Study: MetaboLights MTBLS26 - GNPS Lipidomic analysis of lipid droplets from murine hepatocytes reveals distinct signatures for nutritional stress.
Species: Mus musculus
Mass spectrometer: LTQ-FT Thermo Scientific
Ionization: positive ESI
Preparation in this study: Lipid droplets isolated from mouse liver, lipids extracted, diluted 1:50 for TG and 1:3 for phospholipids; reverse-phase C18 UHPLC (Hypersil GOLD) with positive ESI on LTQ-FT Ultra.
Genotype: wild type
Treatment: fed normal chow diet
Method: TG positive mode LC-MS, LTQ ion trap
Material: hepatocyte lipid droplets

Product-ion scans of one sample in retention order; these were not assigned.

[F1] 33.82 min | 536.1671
[281.0826,0.506]; [298.7680,0.031]; [502.8359,0.380]; [518.7760,1.000]

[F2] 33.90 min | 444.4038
[165.8182,0.026]; [231.0909,0.165]; [276.0363,0.066]; [279.9091,0.033]; [283.9594,0.105]; [308.0000,0.028]; [358.6924,0.069]; [375.4004,0.076]; [376.8610,0.062]; [380.9491,0.072]; [385.0000,0.030]; [397.9091,0.031]; [399.0901,0.160]; [409.4963,0.066]; [426.0785,0.146]; [427.2630,1.000]; [435.1818,0.030]; [441.5094,0.070]

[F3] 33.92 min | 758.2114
[248.8665,0.034]; [265.1653,0.183]; [281.0345,1.000]; [298.8625,0.087]; [341.0390,0.216]; [355.2728,0.095]; [415.0505,0.086]; [429.0842,0.150]; [503.0010,0.566]; [690.0549,0.033]

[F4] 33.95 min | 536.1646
[221.0656,0.030]; [281.0544,0.546]; [502.8512,0.361]; [518.7158,1.000]

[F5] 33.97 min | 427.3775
[111.0366,0.235]; [129.0239,0.558]; [141.0849,0.058]; [251.2754,0.026]; [268.8189,1.000]; [287.1586,0.314]; [296.9003,0.020]; [315.1708,0.062]; [380.9321,0.045]; [409.1660,0.070]; [409.7255,0.037]

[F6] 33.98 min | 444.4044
[284.0000,0.039]; [298.1818,0.040]; [308.8182,0.034]; [358.8633,0.099]; [359.9091,0.046]; [371.1818,0.042]; [376.4041,0.091]; [376.9091,0.046]; [386.4546,0.035]; [393.7219,0.158]; [397.6819,0.197]; [398.9391,0.295]; [400.1355,0.068]; [409.1353,0.065]; [417.3636,0.040]; [425.8814,0.289]; [426.5001,0.087]; [427.1867,1.000]

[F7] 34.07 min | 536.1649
[281.0918,0.429]; [502.8531,0.300]; [518.7712,1.000]

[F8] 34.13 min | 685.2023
[192.2239,0.021]; [281.1377,0.022]; [341.1139,0.337]; [342.0647,0.357]; [354.9702,0.176]; [356.0415,0.164]; [428.9837,0.816]; [430.0283,1.000]; [445.0224,0.022]; [489.9554,0.030]; [555.0517,0.022]; [667.5428,0.024]; [679.1400,0.023]

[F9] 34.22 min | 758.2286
[250.9665,0.034]; [265.0770,0.122]; [281.0416,1.000]; [298.3559,0.108]; [341.2260,0.080]; [354.8179,0.061]; [359.0876,0.083]; [428.3211,0.031]; [428.9127,0.358]; [444.7847,0.040]; [502.8667,0.365]; [519.0469,0.063]; [711.7995,0.076]; [740.8602,0.033]

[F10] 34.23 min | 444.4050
[173.1852,0.221]; [231.0542,0.152]; [283.8792,0.453]; [308.8580,0.348]; [319.1818,0.054]; [324.0445,0.149]; [375.9592,0.482]; [376.8206,0.696]; [384.9711,0.427]; [397.7359,0.244]; [398.9460,0.340]; [426.0825,0.234]; [427.2209,1.000]

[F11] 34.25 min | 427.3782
[129.1268,0.501]; [147.0903,0.038]; [185.2135,0.029]; [251.1025,0.045]; [268.2227,0.107]; [269.0794,1.000]; [286.9312,0.374]; [301.0866,0.021]; [358.8875,0.088]; [359.9227,0.024]; [381.0418,0.035]; [383.1450,0.026]; [409.2707,0.043]; [409.8284,0.057]

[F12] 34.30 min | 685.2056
[207.0873,0.029]; [208.0261,0.033]; [267.0327,0.023]; [268.0067,0.081]; [341.0865,0.183]; [342.0533,0.250]; [355.0793,0.071]; [356.0553,0.186]; [359.7158,0.032]; [428.9254,0.613]; [429.9930,1.000]; [578.0897,0.022]; [651.4387,0.025]; [667.5150,0.052]

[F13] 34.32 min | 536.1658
[281.0263,0.463]; [502.8673,0.356]; [518.7442,1.000]

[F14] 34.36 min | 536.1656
[281.0063,0.507]; [298.6894,0.036]; [503.0185,0.349]; [518.7567,1.000]

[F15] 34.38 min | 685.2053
[207.0949,0.037]; [221.0077,0.096]; [267.1748,0.061]; [282.1902,0.032]; [341.0485,0.354]; [342.0500,0.452]; [355.0576,0.248]; [355.9845,0.203]; [429.0488,0.953]; [430.0308,1.000]; [445.0073,0.027]; [508.9111,0.031]; [536.8598,0.022]; [616.7556,0.034]; [651.9490,0.031]; [667.8273,0.032]

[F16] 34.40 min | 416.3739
[255.9623,0.102]; [267.0909,0.021]; [327.0953,0.131]; [328.0037,0.609]; [328.9290,0.321]; [334.9091,0.026]; [355.9895,0.069]; [369.7866,0.142]; [371.1575,1.000]; [374.0000,0.021]; [395.9820,0.095]; [399.1721,0.150]

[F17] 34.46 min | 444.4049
[231.0958,0.383]; [263.1818,0.037]; [269.9091,0.043]; [283.9940,0.238]; [309.1261,0.125]; [336.9201,0.156]; [375.8677,0.096]; [376.8693,0.186]; [383.9962,0.218]; [384.9532,0.139]; [397.7769,0.103]; [399.1344,0.202]; [399.9011,0.161]; [403.0909,0.042]; [426.4162,0.430]; [427.2058,1.000]

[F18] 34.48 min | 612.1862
[221.1575,0.053]; [223.1412,0.050]; [267.0762,0.051]; [269.1242,0.040]; [281.0567,0.040]; [283.1389,0.080]; [355.0004,0.602]; [356.0068,0.282]; [356.9817,1.000]; [373.1013,0.074]; [578.9648,0.051]

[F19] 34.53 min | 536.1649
[281.0226,0.556]; [298.2941,0.037]; [502.8610,0.348]; [518.7300,1.000]

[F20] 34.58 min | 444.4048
[227.0909,0.040]; [231.1415,0.537]; [235.0909,0.047]; [280.1078,0.174]; [283.9482,0.366]; [298.9091,0.041]; [308.7273,0.056]; [319.0909,0.041]; [337.1818,0.041]; [375.8255,0.325]; [397.9124,0.565]; [399.0148,0.228]; [423.8616,0.275]; [426.3574,0.236]; [427.1171,1.000]

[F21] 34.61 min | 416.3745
[243.0440,0.033]; [253.0883,0.119]; [256.0508,0.049]; [327.0071,0.043]; [328.0140,0.265]; [329.2257,0.048]; [342.2217,0.029]; [347.7715,0.026]; [355.7776,0.037]; [358.0504,0.037]; [369.9094,0.096]; [370.9713,1.000]; [397.8212,0.115]; [398.8368,0.124]; [399.3749,0.059]

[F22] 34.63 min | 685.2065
[221.1876,0.067]; [221.9896,0.038]; [267.1516,0.056]; [282.1327,0.021]; [341.0490,0.203]; [342.0949,0.285]; [355.0212,0.215]; [356.1097,0.183]; [429.0415,0.459]; [430.0733,1.000]; [479.1336,0.029]; [522.8602,0.027]; [616.6512,0.056]; [667.8428,0.102]

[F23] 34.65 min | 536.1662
[221.0847,0.032]; [281.0005,0.535]; [298.8463,0.037]; [502.2131,0.027]; [502.9298,0.351]; [518.7989,1.000]

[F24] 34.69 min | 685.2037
[266.9134,0.028]; [281.1904,0.022]; [282.2250,0.035]; [340.9810,0.182]; [342.0377,0.211]; [354.9488,0.097]; [356.0791,0.143]; [428.9721,0.513]; [430.0620,1.000]; [446.1080,0.027]; [578.0825,0.025]; [650.8975,0.021]

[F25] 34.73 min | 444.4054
[231.0060,0.295]; [250.7273,0.051]; [262.1351,0.198]; [282.2210,0.113]; [297.7695,0.104]; [301.0000,0.048]; [308.8557,0.118]; [376.0909,0.050]; [376.8863,0.810]; [383.7706,0.090]; [385.9514,0.128]; [397.9005,0.634]; [398.9774,0.295]; [402.9458,0.116]; [426.0837,0.260]; [427.1188,1.000]

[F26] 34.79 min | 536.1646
[221.2093,0.022]; [280.9752,0.481]; [298.6713,0.032]; [414.8558,0.020]; [502.8475,0.433]; [518.7739,1.000]

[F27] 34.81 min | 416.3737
[203.0536,0.027]; [251.0897,0.055]; [259.1423,0.038]; [287.8677,0.032]; [326.9488,0.062]; [328.0671,0.178]; [329.0254,0.096]; [332.1878,0.046]; [348.0459,0.029]; [348.9136,0.071]; [355.9430,0.080]; [356.8051,0.062]; [371.1114,1.000]; [373.0021,0.042]; [374.8677,0.035]; [395.9521,0.067]; [398.3162,0.050]; [399.1757,0.109]

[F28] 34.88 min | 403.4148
[241.1818,0.037]; [251.1338,0.061]; [252.9492,0.059]; [265.9546,0.049]; [307.1318,0.058]; [311.3229,0.063]; [328.8670,0.141]; [333.2727,0.025]; [334.8482,1.000]; [344.3017,0.122]; [356.9879,0.479]; [385.3636,0.028]; [386.1818,0.031]

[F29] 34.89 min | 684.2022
[221.1905,0.022]; [266.8864,0.026]; [281.1116,0.044]; [341.0329,0.276]; [355.0162,0.148]; [428.9435,1.000]; [444.9834,0.037]

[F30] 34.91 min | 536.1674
[221.1210,0.030]; [280.9504,0.503]; [502.8368,0.374]; [518.7579,1.000]

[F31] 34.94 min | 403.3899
[189.0092,0.078]; [252.1392,0.036]; [252.8610,0.043]; [258.0938,0.113]; [304.1747,0.086]; [329.0654,0.137]; [334.9797,1.000]; [336.0909,0.021]; [342.6776,0.046]; [347.8665,0.031]; [356.3234,0.035]; [356.9955,0.133]; [358.0428,0.040]; [378.1336,0.040]; [384.8695,0.141]; [385.4084,0.038]; [385.9476,0.053]

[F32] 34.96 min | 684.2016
[221.1528,0.034]; [266.9318,0.043]; [340.9223,0.313]; [354.9770,0.196]; [358.7059,0.020]; [428.9164,1.000]; [445.0248,0.025]; [615.7764,0.020]

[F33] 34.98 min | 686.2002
[268.0557,0.033]; [281.1766,0.047]; [341.0136,0.185]; [342.2031,0.153]; [343.0608,0.198]; [355.0956,0.087]; [356.0591,0.053]; [357.1263,0.096]; [429.0121,0.432]; [429.9865,0.436]; [430.9426,1.000]; [578.5587,0.030]; [617.8604,0.079]

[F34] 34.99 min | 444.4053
[222.2212,0.068]; [231.0085,0.149]; [246.9508,0.061]; [268.8631,0.056]; [269.8640,0.063]; [270.7715,0.085]; [278.9478,0.063]; [298.3211,0.057]; [307.9091,0.034]; [371.3636,0.037]; [376.0287,0.110]; [381.4080,0.065]; [383.6823,0.104]; [398.0252,0.123]; [398.9648,0.427]; [424.0388,0.060]; [427.1360,1.000]
